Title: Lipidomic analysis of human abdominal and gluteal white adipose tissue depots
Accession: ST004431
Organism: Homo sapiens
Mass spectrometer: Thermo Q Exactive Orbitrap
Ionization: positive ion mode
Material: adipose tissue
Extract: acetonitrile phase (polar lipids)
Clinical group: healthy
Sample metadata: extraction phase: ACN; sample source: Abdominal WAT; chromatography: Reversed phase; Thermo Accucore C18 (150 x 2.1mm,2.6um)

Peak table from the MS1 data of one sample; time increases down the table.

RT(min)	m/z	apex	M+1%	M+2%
32.07	330.264	6.2e4	-	-
32.07	359.859	5.9e4	-	-
32.11	646.381	3.2e5	-	-
32.11	394.302	2.3e5	-	-
32.11	470.334	8.5e4	-	-
32.11	391.342	6.7e4	-	-
32.11	295.212	6.5e4	-	-
32.11	385.179	5.8e4	-	-
32.16	478.845	4.0e5	-	-
32.16	548.829	2.7e5	-	-
32.16	291.254	1.9e5	-	-
32.16	752.792	1.7e5	-	-
32.16	954.757	1.1e5	-	-
32.16	377.327	1.0e5	-	-
32.16	522.386	9.2e4	-	-
32.16	876.739	6.5e4	-	-
32.20	453.399	9.3e4	-	-
32.20	418.349	5.3e4	-	-
32.25	354.895	3.8e5	-	-
32.25	862.752	8.3e4	-	-
32.25	891.785	7.3e4	-	-
32.25	450.359	6.3e4	-	-
32.25	803.544	6.2e4	-	-
32.25	670.563	6.2e4	-	-
32.25	559.518	6.1e4	-	-
32.29	284.911	2.0e5	-	-
32.29	846.486	8.5e4	-	-
32.29	271.116	6.7e4	-	-
32.29	629.556	6.5e4	-	-
32.29	675.416	5.7e4	-	-
32.34	412.854	3.3e5	-	-
32.34	348.991	2.2e5	-	-
32.34	488.957	1.8e5	-	-
32.34	353.269	8.2e4	-	-
32.34	905.759	5.9e4	-	-
32.34	593.599	5.9e4	-	-
32.34	437.347	5.9e4	-	-
32.34	409.272	5.6e4	-	-
32.34	894.811	5.2e4	-	-
32.38	267.158	1.0e5	-	-
32.38	956.755	8.2e4	-	-
32.38	464.895	6.3e4	-	-
32.38	305.173	5.8e4	-	-
32.38	363.172	5.7e4	-	-
32.42	573.851	2.5e5	-	-
32.42	285.243	9.1e4	-	-
32.42	913.788	8.7e4	-	-
32.42	353.901	6.5e4	-	-
32.42	341.094	5.9e4	-	-
32.47	349.061	2.5e5	-	-
32.47	350.988	2.1e5	-	-
32.47	421.889	1.1e5	-	-
32.47	268.199	1.0e5	-	-
32.47	336.239	6.1e4	-	-
32.51	641.839	2.1e5	-	-
32.51	659.288	1.9e5	-	-
32.51	777.814	1.5e5	-	-
32.51	845.801	1.3e5	-	-
32.51	507.860	9.1e4	-	-
32.51	353.231	8.2e4	-	-
32.51	301.180	5.4e4	-	-
32.56	379.917	4.7e5	-	-
32.56	490.870	4.3e5	-	-
32.56	425.216	3.2e5	-	-
32.56	340.358	2.4e5	-	-
32.56	311.930	2.0e5	-	-
32.56	342.374	1.8e5	-	-
32.56	651.336	1.2e5	-	-
32.56	981.775	9.4e4	-	-
32.56	356.389	6.4e4	-	-
32.60	299.111	4.8e5	13	-
32.60	719.855	4.8e5	-	-
32.60	651.868	4.8e5	-	-
32.60	787.842	4.4e5	-	-
32.60	365.106	4.3e5	-	-
32.60	964.785	4.3e5	19	32
32.60	474.941	4.2e5	-	-
32.60	799.831	4.0e5	-	-
32.60	365.278	3.8e5	-	-
32.60	731.844	3.5e5	-	-
32.60	765.837	3.4e5	-	-
32.60	332.332	3.4e5	22	-
32.60	1032.773	3.3e5	-	-
32.60	901.812	3.3e5	-	-
32.60	855.829	3.3e5	-	-
32.60	833.825	3.2e5	-	-
32.60	542.929	3.2e5	-	-
32.60	762.821	3.1e5	-	-
32.60	610.916	3.0e5	-	-
32.60	697.850	2.9e5	-	-
32.60	923.816	2.9e5	-	-
32.60	384.208	2.8e5	-	-
32.60	1100.760	2.7e5	-	-
32.60	406.953	2.4e5	-	-
32.60	991.803	2.4e5	-	-
32.60	417.346	2.3e5	-	-
32.60	746.891	2.1e5	-	-
32.60	1059.792	1.7e5	-	-
32.60	814.877	1.7e5	-	-
32.60	479.263	1.5e5	-	-
